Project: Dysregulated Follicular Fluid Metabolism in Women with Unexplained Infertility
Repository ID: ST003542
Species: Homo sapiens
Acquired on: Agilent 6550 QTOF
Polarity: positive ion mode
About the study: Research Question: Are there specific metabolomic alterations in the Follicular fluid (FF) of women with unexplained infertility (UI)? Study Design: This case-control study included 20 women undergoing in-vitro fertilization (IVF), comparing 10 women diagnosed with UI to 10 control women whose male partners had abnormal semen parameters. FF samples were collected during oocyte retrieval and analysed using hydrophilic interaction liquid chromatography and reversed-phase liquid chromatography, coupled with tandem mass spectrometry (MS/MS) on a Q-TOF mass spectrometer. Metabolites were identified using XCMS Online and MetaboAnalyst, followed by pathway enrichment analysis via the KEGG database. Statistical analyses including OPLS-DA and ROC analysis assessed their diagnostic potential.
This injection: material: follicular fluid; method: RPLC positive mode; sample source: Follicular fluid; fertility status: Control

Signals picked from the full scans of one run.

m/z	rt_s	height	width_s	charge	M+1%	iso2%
307.1862	497	4.5e3	23	-	-	-
356.2141	497	4.5e3	22	-	-	-
506.2689	497	4.1e3	20	-	-	-
598.3641	497	4.0e3	13	-	-	-
175.1451	497	3.8e3	78	-	-	-
285.2170	497	3.8e3	41	-	-	-
149.1300	497	3.7e3	36	-	-	-
536.2482	497	3.7e3	19	-	-	-
408.3041	497	3.3e3	37	-	-	-
488.2619	497	3.1e3	17	-	-	-
325.2680	497	2.8e3	34	-	-	-
321.2358	500	1.3e4	36	-	-	-
281.2423	500	9.2e3	36	-	-	-
350.3005	500	9.0e3	34	-	-	-
366.2965	500	8.0e3	44	-	-	-
472.3562	500	6.5e3	19	-	-	-
574.2576	500	6.5e3	23	-	-	-
285.2373	500	5.7e3	26	-	-	-
418.3426	500	5.4e3	27	-	-	-
420.3023	500	5.3e3	34	-	-	-
439.3818	500	5.2e3	29	-	-	-
329.2421	500	5.2e3	67	-	-	-
353.2623	500	4.8e3	50	-	-	-
620.3706	500	4.8e3	12	-	-	-
388.1879	500	4.8e3	12	-	-	-
261.2175	500	4.6e3	47	-	-	-
462.3851	500	4.3e3	13	-	-	-
465.3117	500	4.2e3	22	-	-	-
287.2311	500	3.6e3	35	-	-	-
307.2583	500	3.5e3	36	-	-	-
349.2736	500	3.5e3	19	-	-	-
375.2466	500	3.5e3	19	-	-	-
456.3130	500	3.4e3	16	-	-	-
251.2336	500	3.3e3	13	-	-	-
454.3667	500	3.3e3	15	-	-	-
439.3124	503	1.4e4	23	-	-	-
344.3105	503	1.3e4	33	-	-	-
253.1916	503	1.2e4	91	1	20	-
386.3209	503	1.2e4	33	1	29	-
397.1961	503	1.1e4	27	1	30	-
417.3310	503	1.1e4	42	-	-	-
606.3590	503	9.9e3	15	-	-	-
368.3094	503	9.8e3	29	1	31	-
411.2839	503	9.8e3	26	-	-	-
489.3322	503	9.1e3	26	-	-	-
467.3508	503	8.3e3	26	-	-	-
538.3366	503	7.2e3	42	-	-	-
488.3059	503	7.1e3	22	-	-	-
266.6357	503	6.9e3	22	-	-	-
305.2424	503	6.8e3	33	-	-	-
356.2569	503	6.7e3	26	-	-	-
341.2656	503	6.2e3	29	-	-	-
522.2504	503	6.1e3	19	-	-	-
364.3367	503	5.8e3	26	-	-	-
381.3093	503	5.4e3	47	-	-	-
429.2579	503	5.1e3	19	-	-	-
449.2852	503	5.1e3	20	-	-	-
372.2120	503	4.9e3	51	-	-	-
363.3014	503	4.9e3	25	-	-	-
453.3613	503	4.6e3	23	-	-	-
333.2756	503	4.4e3	33	-	-	-
371.2508	503	4.2e3	19	-	-	-
409.3372	503	3.7e3	13	-	-	-
546.2531	503	3.7e3	12	-	-	-
444.3561	503	3.5e3	22	-	-	-
319.2814	503	3.5e3	16	-	-	-
412.3349	503	3.3e3	35	-	-	-
485.2766	503	3.2e3	18	-	-	-
351.2941	503	3.2e3	22	-	-	-
513.4110	503	2.8e3	41	-	-	-
600.2720	506	1.1e4	18	-	-	-
564.2990	506	1.0e4	25	1	33	-
490.3439	506	1.0e4	25	1	30	-
540.3567	506	1.0e4	26	1	34	-
476.3053	506	8.4e3	32	1	41	-
634.3729	506	8.0e3	22	-	-	-
540.3035	506	7.8e3	45	1	37	-
446.3183	506	7.3e3	18	-	-	-
493.3068	506	6.8e3	28	-	-	-
533.3656	506	6.3e3	25	-	-	-
355.2775	506	5.9e3	35	-	-	-
419.2706	506	5.6e3	25	-	-	-
516.3808	506	5.6e3	28	-	-	-
532.2796	506	5.5e3	22	-	-	-
476.3656	506	5.1e3	47	-	-	-
308.2904	506	5.1e3	19	-	-	-
311.2512	506	5.1e3	47	-	-	-
251.1736	506	5.0e3	43	-	-	-
323.2512	506	4.8e3	43	-	-	-
386.2742	506	4.1e3	22	-	-	-
511.3759	506	3.9e3	18	-	-	-
434.3278	506	3.9e3	47	-	-	-
344.2166	506	3.8e3	25	-	-	-
191.1035	506	3.5e3	19	-	-	-
586.4108	506	3.4e3	13	-	-	-
351.2447	506	3.3e3	52	-	-	-
299.3011	506	3.2e3	16	-	-	-
548.2692	509	1.0e4	19	1	35	-
488.3500	509	1.0e4	29	-	-	-
370.3242	509	1.0e4	15	-	-	-
399.2498	509	8.3e3	22	-	-	-
443.3443	509	8.0e3	20	-	-	-
441.3267	509	8.0e3	15	-	-	-
628.3749	509	7.7e3	13	-	-	-
383.3250	509	7.7e3	42	-	-	-
443.2781	509	7.6e3	19	-	-	-
408.3622	509	6.6e3	25	-	-	-
348.2852	509	5.6e3	32	-	-	-
570.2395	509	5.6e3	13	-	-	-
594.2563	509	5.5e3	19	-	-	-
487.3220	509	4.9e3	22	-	-	-
506.3112	509	4.9e3	22	-	-	-
422.3756	509	4.7e3	33	-	-	-
449.1424	509	4.4e3	18	-	-	-
602.2711	509	4.0e3	13	-	-	-
537.3278	509	4.0e3	20	-	-	-
578.2736	509	3.8e3	22	-	-	-
378.3515	509	3.7e3	15	-	-	-
525.1735	509	3.6e3	12	-	-	-
530.3077	509	3.4e3	19	-	-	-
484.2746	509	3.2e3	19	-	-	-
558.2886	513	1.4e4	22	1	32	-
532.3764	513	1.3e4	28	-	-	-
987.6291	513	1.2e4	22	1	49	-
458.3424	513	9.9e3	31	-	-	-
335.2803	513	7.2e3	25	-	-	-
550.3292	513	7.2e3	22	-	-	-
452.2912	513	7.1e3	15	-	-	-
452.3876	513	5.8e3	30	-	-	-
576.2724	513	5.7e3	19	-	-	-
444.2804	513	5.7e3	10	-	-	-
354.3310	513	5.3e3	22	-	-	-
582.2862	513	5.3e3	16	-	-	-
995.5959	513	4.6e3	19	1	61	-
507.2420	513	3.4e3	22	-	-	-
510.3915	513	3.3e3	13	-	-	-
604.2867	513	3.2e3	16	-	-	-
301.2881	513	3.1e3	22	-	-	-
381.2379	513	2.8e3	16	-	-	-
646.3714	513	2.8e3	13	-	-	-
469.3854	513	2.7e3	25	-	-	-
997.6128	516	1.3e4	25	1	55	-
483.2426	516	9.4e3	28	1	28	-
551.3106	516	8.6e3	22	2	51	-
486.3704	516	8.5e3	30	-	-	-
973.6141	516	6.9e3	22	1	52	-
564.3388	516	6.1e3	25	-	-	-
650.3883	516	6.0e3	13	-	-	-
227.1967	516	5.5e3	55	-	-	-
296.2905	516	5.0e3	22	-	-	-
810.9699	516	4.4e3	12	2	87	-
466.4030	516	3.9e3	38	-	-	-
560.4064	516	3.8e3	32	-	-	-
581.3585	516	3.1e3	18	-	-	-
790.9794	516	2.7e3	12	-	-	-
789.9730	516	2.5e3	12	-	-	-
526.3868	518	1.1e4	25	1	29	-
786.9702	518	1.0e4	25	2	81	-
616.4539	518	9.7e3	27	1	39	-
798.9697	518	7.6e3	20	2	83	-
291.6429	518	6.4e3	30	-	-	-
963.6286	518	5.1e3	29	1	51	-
531.3395	518	4.8e3	25	-	-	-
360.3044	518	4.7e3	35	-	-	-
487.3572	518	4.0e3	36	-	-	-
374.3560	518	3.0e3	25	-	-	-
778.9804	518	3.0e3	33	2	74	-
563.3090	518	2.8e3	12	-	-	-
777.9739	518	1.9e3	36	-	-	-
590.3134	522	1.4e4	50	1	38	-
977.6459	522	1.3e4	20	1	49	16
576.4026	522	1.3e4	25	1	37	-
448.3368	522	1.3e4	32	1	30	-
527.8084	522	1.0e4	29	-	-	-
554.4180	522	3.8e3	18	-	-	-
774.9700	525	1.0e4	33	2	79	-
530.3973	525	8.4e3	32	-	-	-
660.4799	525	5.8e3	28	1	33	-
473.3385	525	4.6e3	33	1	39	-
297.1647	525	4.1e3	46	-	-	-
124.9982	525	3.9e3	49	-	-	-
949.6138	525	3.1e3	25	-	-	-
604.4314	525	3.0e3	43	-	-	-
943.6626	525	2.4e3	15	-	-	-
289.1752	525	2.3e3	40	-	-	-
766.9801	525	2.1e3	30	2	109	-
620.4285	531	1.4e4	25	1	34	-
570.4128	531	1.3e4	25	1	27	-
507.3203	531	1.0e4	46	2	40	-
512.4083	531	9.1e3	56	-	-	-
919.6635	531	4.9e3	23	1	58	-
575.3724	531	3.8e3	23	-	-	-
438.3709	531	3.5e3	43	-	-	-
481.3067	531	3.2e3	35	-	-	-
288.6754	531	3.0e3	38	-	-	-
625.3839	531	2.5e3	15	-	-	-
529.3662	531	2.4e3	21	-	-	-
599.4344	531	2.4e3	34	-	-	-
241.1762	531	2.0e3	23	-	-	-
470.3187	531	1.8e3	24	-	-	-
